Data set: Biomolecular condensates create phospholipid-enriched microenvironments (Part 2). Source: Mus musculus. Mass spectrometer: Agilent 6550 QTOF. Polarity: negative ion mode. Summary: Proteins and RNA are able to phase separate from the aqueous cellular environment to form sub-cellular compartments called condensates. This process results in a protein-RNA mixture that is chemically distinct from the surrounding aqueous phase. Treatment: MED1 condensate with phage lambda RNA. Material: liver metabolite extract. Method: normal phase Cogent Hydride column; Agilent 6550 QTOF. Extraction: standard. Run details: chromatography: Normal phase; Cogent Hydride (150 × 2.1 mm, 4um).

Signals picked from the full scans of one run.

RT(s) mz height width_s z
1441 301.932 6.1e4 181 -
1442 424.913 4.8e4 165 -
1446 305.100 3.1e6 109 1
1492 293.089 3.3e5 110 1
1501 292.088 1.9e6 108 -
1501 138.988 7.8e4 484 -
1527 153.004 7.9e4 247 -
1555 61.988 5.4e4 97 -
1563 164.985 4.7e4 69 -
1566 179.000 4.8e4 56 -
1571 313.065 6.3e4 47 -
1575 141.017 2.2e5 56 1
1575 306.046 8.7e4 8 -
1575 305.050 6.6e4 8 -
1575 307.042 5.3e4 8 -
1576 262.039 3.6e5 8 -
1576 261.042 2.4e5 8 -
1576 263.035 2.3e5 8 1
1576 260.046 7.8e4 8 -
1576 149.025 5.5e4 10 -
1577 218.032 4.5e5 8 -
1577 219.028 3.7e5 9 1
1577 217.035 2.3e5 8 -
1577 42.999 1.0e5 33 -
1577 216.039 5.5e4 8 -
1582 156.992 3.8e6 4 1
1582 352.945 2.2e5 4 -
1582 243.076 1.6e5 4 -
1582 450.922 1.6e5 4 -
1582 254.968 1.5e5 4 -
1582 145.099 1.4e5 5 -
1582 548.899 8.3e4 4 -
1582 263.098 7.7e4 4 -
1582 646.876 7.3e4 4 -
1582 354.944 5.4e4 4 -
1582 452.921 5.1e4 4 -
1583 366.996 6.8e4 23 -
1590 329.040 2.0e5 73 1
1601 659.085 4.8e4 59 -
